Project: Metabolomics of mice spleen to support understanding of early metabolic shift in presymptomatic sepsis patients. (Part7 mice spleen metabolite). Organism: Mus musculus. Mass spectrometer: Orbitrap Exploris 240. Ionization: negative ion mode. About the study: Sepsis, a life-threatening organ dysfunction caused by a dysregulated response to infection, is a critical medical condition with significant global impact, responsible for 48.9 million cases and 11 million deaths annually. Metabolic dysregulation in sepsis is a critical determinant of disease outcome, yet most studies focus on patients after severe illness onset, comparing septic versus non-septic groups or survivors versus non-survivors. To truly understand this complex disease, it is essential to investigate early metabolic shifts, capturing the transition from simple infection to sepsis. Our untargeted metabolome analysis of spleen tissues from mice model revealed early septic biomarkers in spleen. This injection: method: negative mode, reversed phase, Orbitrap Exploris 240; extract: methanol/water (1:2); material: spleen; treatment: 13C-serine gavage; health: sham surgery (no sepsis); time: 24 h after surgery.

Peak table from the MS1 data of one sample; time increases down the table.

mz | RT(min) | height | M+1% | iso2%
338.819 | 0.03 | 8.8e4 | - | -
336.821 | 0.03 | 8.8e4 | - | -
347.832 | 0.08 | 1.0e5 | - | -
349.829 | 0.08 | 7.9e4 | - | -
169.925 | 0.09 | 1.2e5 | - | -
234.924 | 0.09 | 6.9e4 | - | -
213.915 | 0.10 | 2.1e5 | - | -
123.902 | 0.10 | 1.2e5 | - | -
205.840 | 0.12 | 3.0e5 | - | -
161.850 | 0.12 | 1.2e5 | - | -
163.847 | 0.12 | 1.2e5 | - | -
207.837 | 0.13 | 3.3e5 | - | -
209.834 | 0.13 | 1.1e5 | - | -
157.899 | 0.13 | 9.6e4 | - | -
123.878 | 0.13 | 8.0e4 | - | -
252.916 | 0.13 | 7.2e4 | - | -
167.928 | 0.15 | 3.8e5 | - | -
177.957 | 0.16 | 5.1e5 | - | -
150.983 | 0.17 | 8.8e4 | - | -
304.869 | 0.18 | 2.8e5 | - | -
656.715 | 0.18 | 2.3e5 | 33 | 15
511.793 | 0.18 | 2.2e5 | 24 | 7
466.817 | 0.18 | 8.0e4 | - | -
187.942 | 0.19 | 5.5e5 | - | -
336.859 | 0.19 | 4.9e5 | 11 | 20
98.907 | 0.19 | 3.8e5 | - | -
348.859 | 0.19 | 2.3e5 | - | -
136.910 | 0.19 | 2.0e5 | - | -
465.787 | 0.19 | 1.9e5 | 36 | -
326.830 | 0.19 | 1.7e5 | - | -
100.905 | 0.19 | 1.5e5 | - | -
144.943 | 0.19 | 1.4e5 | - | -
494.790 | 0.19 | 1.3e5 | 26 | 49
182.897 | 0.19 | 1.1e5 | - | -
349.868 | 0.19 | 9.6e4 | 29 | -
362.875 | 0.19 | 8.9e4 | - | -
330.887 | 0.19 | 8.5e4 | - | -
482.790 | 0.19 | 7.8e4 | 32 | 67
554.720 | 0.19 | 7.6e4 | - | -
346.865 | 0.19 | 7.5e4 | - | -
188.933 | 0.19 | 7.1e4 | - | -
611.718 | 0.19 | 7.0e4 | 36 | 31
148.919 | 0.19 | 6.5e4 | - | -
189.932 | 0.19 | 6.1e4 | - | -
207.919 | 0.19 | 6.1e4 | - | -
180.900 | 0.21 | 3.2e5 | - | -
274.859 | 0.21 | 1.0e5 | 16 | -
453.786 | 0.21 | 9.0e4 | - | -
184.957 | 0.21 | 8.6e4 | - | -
200.933 | 0.21 | 7.9e4 | - | -
121.913 | 0.21 | 7.1e4 | - | -
138.907 | 0.21 | 6.5e4 | - | -
136.863 | 0.22 | 5.1e5 | - | -
308.864 | 0.22 | 1.4e5 | - | -
102.934 | 0.22 | 1.0e5 | - | -
136.872 | 0.22 | 9.2e4 | - | -
328.828 | 0.22 | 7.8e4 | - | -
334.864 | 0.22 | 7.5e4 | - | -
159.887 | 0.22 | 6.4e4 | - | -
307.856 | 0.24 | 2.0e5 | - | -
146.923 | 0.24 | 1.5e5 | - | -
138.860 | 0.24 | 9.0e4 | - | -
234.761 | 0.25 | 1.5e5 | - | -
232.764 | 0.26 | 2.2e5 | - | -
461.795 | 0.26 | 1.4e5 | - | -
159.869 | 0.26 | 1.2e5 | - | -
230.766 | 0.26 | 1.1e5 | - | -
416.797 | 0.26 | 9.1e4 | - | -
178.880 | 0.26 | 6.4e4 | - | -
210.885 | 0.26 | 6.3e4 | - | -
157.872 | 0.29 | 4.3e5 | - | -
170.941 | 0.34 | 3.1e5 | - | -
154.947 | 0.34 | 1.7e5 | - | -
196.941 | 0.34 | 1.2e5 | - | -
334.838 | 0.34 | 1.1e5 | - | -
197.940 | 0.35 | 1.1e5 | - | -
112.986 | 0.46 | 3.8e5 | - | -
463.794 | 0.47 | 1.2e5 | - | -
207.837 | 0.53 | 4.7e5 | - | -
187.874 | 0.53 | 2.3e5 | - | -
161.850 | 0.53 | 1.8e5 | - | -
219.845 | 0.53 | 1.6e5 | - | -
209.834 | 0.53 | 1.6e5 | - | -
189.871 | 0.53 | 1.5e5 | - | -
315.864 | 0.53 | 1.2e5 | - | -
123.878 | 0.53 | 1.0e5 | - | -
173.926 | 0.53 | 8.1e4 | - | -
165.844 | 0.53 | 7.4e4 | - | -
197.808 | 0.53 | 6.3e4 | - | -
205.840 | 0.54 | 4.6e5 | - | -
129.936 | 0.54 | 1.7e5 | - | -
195.811 | 0.56 | 6.2e4 | - | -
213.873 | 0.63 | 1.1e5 | - | -
169.907 | 0.63 | 8.2e4 | - | -
116.928 | 0.64 | 2.0e5 | - | -
102.934 | 0.64 | 7.2e4 | - | -
112.986 | 0.67 | 4.9e5 | - | -
102.934 | 0.71 | 9.1e4 | - | -
68.996 | 0.75 | 2.9e5 | - | -
148.879 | 0.80 | 7.7e4 | - | -
116.928 | 0.81 | 2.3e5 | - | -
352.853 | 0.81 | 8.1e4 | - | -
163.847 | 0.82 | 1.9e5 | - | -
219.863 | 0.82 | 1.8e5 | - | -
129.867 | 0.82 | 1.5e5 | - | -
238.875 | 0.82 | 1.1e5 | - | -
143.884 | 0.82 | 9.8e4 | - | -
145.881 | 0.85 | 6.9e4 | - | -
248.904 | 0.89 | 9.5e4 | - | -
303.913 | 0.89 | 8.7e4 | - | -
293.885 | 0.89 | 8.3e4 | - | -
265.890 | 0.89 | 6.8e4 | - | -
242.887 | 0.89 | 6.4e4 | - | -
123.902 | 0.90 | 1.9e5 | - | -
133.907 | 0.90 | 1.4e5 | - | -
498.785 | 0.90 | 7.2e4 | 19 | -
239.903 | 0.91 | 3.3e5 | - | -
229.874 | 0.91 | 3.2e5 | - | -
126.881 | 0.91 | 2.7e5 | - | -
344.866 | 0.91 | 2.6e5 | - | -
136.910 | 0.91 | 2.5e5 | - | -
233.931 | 0.91 | 2.1e5 | - | -
334.838 | 0.91 | 1.5e5 | 15 | 35
91.912 | 0.91 | 1.1e5 | - | -
182.897 | 0.91 | 1.0e5 | - | -
138.907 | 0.91 | 9.7e4 | - | -
215.927 | 0.91 | 7.9e4 | - | -
275.919 | 0.91 | 7.4e4 | - | -
308.864 | 0.91 | 7.1e4 | - | -
185.845 | 0.91 | 6.2e4 | - | -
162.839 | 0.92 | 3.3e5 | - | -
160.842 | 0.92 | 3.1e5 | - | -
170.871 | 0.92 | 2.1e5 | - | -
172.868 | 0.92 | 1.4e5 | - | -
187.861 | 0.92 | 1.4e5 | - | -
236.930 | 0.92 | 1.3e5 | - | -
326.830 | 0.92 | 1.1e5 | 11 | 38
257.914 | 0.92 | 1.1e5 | - | -
197.890 | 0.92 | 1.0e5 | - | -
164.836 | 0.92 | 1.0e5 | - | -
189.858 | 0.92 | 9.7e4 | - | -
349.868 | 0.92 | 8.1e4 | 16 | -
153.900 | 0.92 | 7.5e4 | - | -
199.936 | 0.92 | 7.5e4 | - | -
210.885 | 0.92 | 7.3e4 | - | -
220.909 | 0.92 | 7.2e4 | - | -
248.887 | 0.92 | 7.2e4 | - | -
207.919 | 0.92 | 6.8e4 | - | -
92.920 | 0.92 | 6.1e4 | - | -
221.842 | 0.93 | 1.2e5 | - | -
183.848 | 0.93 | 7.7e4 | - | -
163.929 | 0.94 | 6.5e4 | - | -
153.913 | 0.95 | 2.1e5 | - | -
128.878 | 0.95 | 1.7e5 | - | -
223.902 | 0.95 | 1.5e5 | - | -
231.871 | 0.95 | 1.1e5 | - | -
207.976 | 0.95 | 1.0e5 | - | -
150.983 | 0.95 | 7.4e4 | - | -
155.910 | 0.95 | 7.3e4 | - | -
152.978 | 0.95 | 7.2e4 | - | -
161.926 | 0.95 | 6.7e4 | - | -
134.988 | 0.96 | 3.1e5 | - | -
246.965 | 0.96 | 9.2e4 | - | -
103.920 | 0.96 | 6.6e4 | - | -
597.152 | 1.00 | 1.8e5 | 41 | -
163.941 | 1.01 | 3.1e5 | - | -
402.917 | 1.01 | 2.9e5 | 30 | 28
131.984 | 1.01 | 2.5e5 | 11 | -
294.880 | 1.01 | 2.2e5 | 23 | 47
179.936 | 1.01 | 2.1e5 | - | -
320.886 | 1.01 | 1.8e5 | - | -
386.939 | 1.01 | 1.8e5 | - | -
418.891 | 1.01 | 1.7e5 | 26 | 36
143.935 | 1.01 | 1.6e5 | - | -
289.949 | 1.01 | 1.5e5 | - | -
434.867 | 1.01 | 1.4e5 | - | -
273.193 | 1.01 | 1.4e5 | - | -
275.906 | 1.01 | 1.2e5 | - | -
516.898 | 1.01 | 1.2e5 | - | -
387.940 | 1.01 | 1.0e5 | - | -
178.949 | 1.01 | 9.4e4 | - | -
532.874 | 1.01 | 8.9e4 | - | -
548.848 | 1.01 | 7.5e4 | - | -
260.919 | 1.01 | 7.5e4 | - | -
115.989 | 1.01 | 7.4e4 | - | -
317.886 | 1.01 | 7.1e4 | - | -
205.936 | 1.01 | 6.7e4 | - | -
312.917 | 1.01 | 6.7e4 | - | -
388.936 | 1.01 | 6.6e4 | - | -
117.936 | 1.01 | 6.6e4 | - | -
102.989 | 1.01 | 6.5e4 | - | -
244.964 | 1.01 | 6.2e4 | - | -
302.914 | 1.01 | 6.0e4 | - | -
102.949 | 1.02 | 3.9e5 | - | -
302.874 | 1.02 | 2.2e5 | - | -
136.872 | 1.02 | 2.0e5 | - | -
134.875 | 1.02 | 1.6e5 | - | -
306.869 | 1.02 | 1.5e5 | - | -
312.903 | 1.02 | 1.1e5 | - | -
116.986 | 1.02 | 9.2e4 | - | -
314.900 | 1.02 | 8.7e4 | - | -
144.904 | 1.02 | 8.6e4 | - | -
178.865 | 1.02 | 7.9e4 | - | -
535.647 | 1.02 | 7.2e4 | 53 | -
307.907 | 1.02 | 6.8e4 | - | -
110.943 | 1.02 | 6.2e4 | - | -
154.933 | 1.02 | 6.1e4 | - | -
325.881 | 1.02 | 6.0e4 | - | -
180.862 | 1.03 | 1.0e5 | - | -
566.625 | 1.03 | 7.4e4 | - | -
564.158 | 1.03 | 6.3e4 | - | -
170.833 | 1.04 | 2.4e5 | - | -
172.830 | 1.04 | 1.6e5 | - | -
168.836 | 1.04 | 1.5e5 | - | -
174.829 | 1.04 | 6.6e4 | - | -
152.979 | 1.04 | 6.1e4 | - | -
68.996 | 1.05 | 5.4e5 | - | -
178.880 | 1.07 | 2.2e5 | - | -
282.157 | 1.07 | 1.7e5 | - | -
248.960 | 1.08 | 5.5e5 | - | -
327.010 | 1.08 | 1.4e5 | - | -
232.902 | 1.09 | 5.7e5 | - | -
130.958 | 1.09 | 4.7e5 | - | -
155.874 | 1.09 | 3.8e5 | - | -
176.936 | 1.09 | 3.1e5 | - | -
216.928 | 1.09 | 2.9e5 | - | -
342.984 | 1.09 | 2.8e5 | - | -
157.872 | 1.09 | 2.7e5 | - | -
248.918 | 1.09 | 2.1e5 | - | -
194.946 | 1.09 | 1.9e5 | - | -
198.918 | 1.09 | 1.8e5 | - | -
98.974 | 1.09 | 1.0e5 | - | -
196.894 | 1.09 | 9.7e4 | - | -
198.945 | 1.09 | 8.0e4 | - | -
102.957 | 1.10 | 5.4e5 | - | -
237.989 | 1.10 | 1.9e5 | - | -
301.199 | 1.10 | 1.1e5 | - | -
394.955 | 1.10 | 1.0e5 | - | -
258.038 | 1.11 | 4.0e5 | - | -
239.017 | 1.11 | 3.4e5 | - | -
132.946 | 1.11 | 2.9e5 | - | -
289.033 | 1.11 | 2.4e5 | - | -
136.910 | 1.11 | 8.1e4 | - | -
168.991 | 1.11 | 6.6e4 | - | -
136.863 | 1.12 | 4.9e5 | - | -
179.056 | 1.12 | 4.2e5 | - | -
197.940 | 1.12 | 3.3e5 | - | -
229.012 | 1.12 | 2.8e5 | - | -
171.006 | 1.12 | 2.8e5 | - | -
163.847 | 1.12 | 2.5e5 | - | -
181.966 | 1.12 | 2.4e5 | - | -
125.873 | 1.12 | 2.3e5 | - | -
244.963 | 1.12 | 1.6e5 | - | -
199.937 | 1.12 | 1.3e5 | - | -
259.940 | 1.12 | 9.7e4 | - | -
107.045 | 1.12 | 9.3e4 | - | -
138.860 | 1.12 | 7.8e4 | - | -
203.074 | 1.12 | 6.2e4 | - | -
129.019 | 1.13 | 5.7e5 | - | -
499.052 | 1.13 | 5.0e5 | - | -
113.036 | 1.13 | 4.3e5 | - | -
384.037 | 1.13 | 4.2e5 | - | -
193.035 | 1.13 | 4.0e5 | - | -
115.004 | 1.13 | 3.9e5 | - | -
111.009 | 1.13 | 3.6e5 | - | -
79.957 | 1.13 | 2.9e5 | - | -
114.020 | 1.13 | 2.8e5 | - | -
254.034 | 1.13 | 2.2e5 | - | -
255.822 | 1.13 | 2.0e5 | - | -
125.007 | 1.13 | 1.8e5 | - | -
99.009 | 1.13 | 1.2e5 | - | -
201.071 | 1.13 | 1.1e5 | - | -
215.869 | 1.13 | 9.2e4 | - | -
93.046 | 1.13 | 7.3e4 | - | -
125.005 | 1.13 | 7.1e4 | - | -
173.009 | 1.13 | 6.4e4 | - | -
307.074 | 1.14 | 5.4e5 | - | -
273.157 | 1.14 | 5.4e5 | 17 | -
87.009 | 1.14 | 3.0e5 | - | -
209.030 | 1.14 | 2.5e5 | - | -
269.938 | 1.14 | 1.9e5 | - | -
310.941 | 1.14 | 1.2e5 | - | -
385.140 | 1.14 | 1.1e5 | - | -
223.933 | 1.14 | 8.8e4 | - | -
137.036 | 1.14 | 7.7e4 | - | -
175.942 | 1.15 | 5.3e5 | - | -
233.930 | 1.15 | 4.9e5 | - | -
186.934 | 1.15 | 4.5e5 | - | -
189.940 | 1.15 | 4.5e5 | - | -
242.115 | 1.15 | 3.3e5 | - | -
142.944 | 1.15 | 3.1e5 | - | -
272.958 | 1.15 | 1.8e5 | - | -
221.926 | 1.15 | 1.6e5 | - | -
133.014 | 1.15 | 1.5e5 | - | -
269.089 | 1.15 | 1.3e5 | - | -
267.072 | 1.15 | 1.3e5 | - | -
300.049 | 1.15 | 1.3e5 | - | -
108.013 | 1.15 | 1.1e5 | - | -
203.937 | 1.15 | 1.1e5 | - | -
239.034 | 1.15 | 7.3e4 | - | -
316.082 | 1.15 | 7.1e4 | - | -
141.936 | 1.16 | 4.6e5 | - | -
246.146 | 1.16 | 4.4e5 | - | -
181.029 | 1.16 | 3.6e5 | - | -
343.093 | 1.16 | 3.1e5 | - | -
366.109 | 1.16 | 2.9e5 | - | -
129.936 | 1.16 | 2.9e5 | - | -
96.960 | 1.16 | 2.1e5 | - | -
168.981 | 1.16 | 2.0e5 | - | -
177.913 | 1.16 | 1.7e5 | - | -
158.931 | 1.16 | 1.1e5 | - | -
85.947 | 1.16 | 1.0e5 | - | -
299.919 | 1.16 | 9.3e4 | - | -
100.934 | 1.16 | 8.5e4 | - | -
362.876 | 1.16 | 8.3e4 | - | -
132.050 | 1.16 | 8.3e4 | - | -
200.068 | 1.16 | 8.3e4 | - | -
166.018 | 1.18 | 4.3e5 | - | -
211.084 | 1.18 | 2.7e5 | - | -
205.035 | 1.18 | 2.0e5 | - | -
245.089 | 1.18 | 1.9e5 | - | -
274.974 | 1.18 | 1.5e5 | - | -
248.108 | 1.19 | 2.2e5 | - | -
285.990 | 1.19 | 1.7e5 | - | -
238.050 | 1.19 | 1.4e5 | - | -
331.996 | 1.19 | 7.7e4 | - | -
146.059 | 1.19 | 6.9e4 | - | -
268.964 | 1.19 | 6.4e4 | - | -
178.083 | 1.20 | 5.4e5 | - | -
101.072 | 1.20 | 3.2e5 | - | -
113.072 | 1.20 | 2.6e5 | - | -
316.001 | 1.20 | 2.5e5 | - | -
184.073 | 1.20 | 2.2e5 | - | -
163.025 | 1.20 | 2.0e5 | - | -
124.991 | 1.20 | 1.6e5 | - | -
176.070 | 1.20 | 1.6e5 | - | -
269.995 | 1.20 | 1.2e5 | - | -
226.039 | 1.20 | 1.2e5 | - | -
103.004 | 1.20 | 1.1e5 | - | -
118.993 | 1.20 | 8.2e4 | - | -
262.974 | 1.20 | 7.5e4 | - | -
72.009 | 1.20 | 7.0e4 | - | -
298.115 | 1.21 | 3.0e5 | - | -
282.121 | 1.21 | 2.6e5 | - | -
222.072 | 1.21 | 2.5e5 | - | -
355.136 | 1.21 | 2.5e5 | - | -
174.102 | 1.21 | 1.2e5 | - | -
273.030 | 1.21 | 9.7e4 | - | -
354.044 | 1.21 | 7.7e4 | - | -
403.149 | 1.22 | 3.4e5 | - | -
151.077 | 1.22 | 3.2e5 | - | -
363.122 | 1.22 | 2.6e5 | - | -
154.015 | 1.22 | 1.8e5 | - | -
374.077 | 1.22 | 7.2e4 | - | -
89.024 | 1.23 | 5.1e5 | 6 | -
286.974 | 1.23 | 4.5e5 | 14 | -
245.971 | 1.23 | 3.2e5 | - | -
323.079 | 1.23 | 2.6e5 | - | -
383.100 | 1.23 | 2.6e5 | - | -
366.109 | 1.23 | 2.4e5 | - | -
347.018 | 1.23 | 2.2e5 | - | -
346.010 | 1.23 | 1.5e5 | - | -
353.090 | 1.23 | 1.4e5 | - | -
330.178 | 1.23 | 9.5e4 | - | -
369.122 | 1.23 | 8.8e4 | - | -
322.083 | 1.23 | 8.0e4 | - | -
253.979 | 1.23 | 6.4e4 | - | -
393.132 | 1.24 | 3.0e5 | - | -
268.105 | 1.24 | 2.0e5 | - | -
208.093 | 1.24 | 1.4e5 | - | -
235.942 | 1.24 | 1.1e5 | - | -
75.009 | 1.24 | 7.6e4 | - | -
143.035 | 1.24 | 6.8e4 | - | -
219.046 | 1.24 | 6.2e4 | - | -
333.178 | 1.25 | 5.6e5 | 13 | -
275.054 | 1.25 | 4.3e5 | 12 | 22
427.127 | 1.25 | 2.0e5 | - | -
239.077 | 1.25 | 1.6e5 | - | -
224.804 | 1.25 | 1.6e5 | - | -
226.801 | 1.25 | 1.3e5 | - | -
288.132 | 1.25 | 1.3e5 | - | -
161.046 | 1.25 | 1.1e5 | - | -
397.116 | 1.26 | 4.7e5 | 15 | -
120.012 | 1.26 | 4.5e5 | - | -
283.105 | 1.26 | 2.9e5 | 14 | -
116.929 | 1.26 | 1.8e5 | - | -
415.157 | 1.26 | 1.5e5 | - | -
396.120 | 1.26 | 1.3e5 | - | -
353.070 | 1.26 | 1.2e5 | - | -
272.063 | 1.26 | 8.0e4 | - | -
230.126 | 1.27 | 4.6e5 | - | -
259.105 | 1.27 | 4.2e5 | 12 | -
194.103 | 1.27 | 4.0e5 | - | -
247.041 | 1.27 | 3.8e5 | 9 | -
119.035 | 1.27 | 2.9e5 | 5 | -
88.040 | 1.27 | 2.6e5 | - | -
287.147 | 1.27 | 2.1e5 | - | -
300.076 | 1.27 | 2.1e5 | - | -
101.024 | 1.27 | 2.1e5 | - | -
159.077 | 1.27 | 1.5e5 | - | -
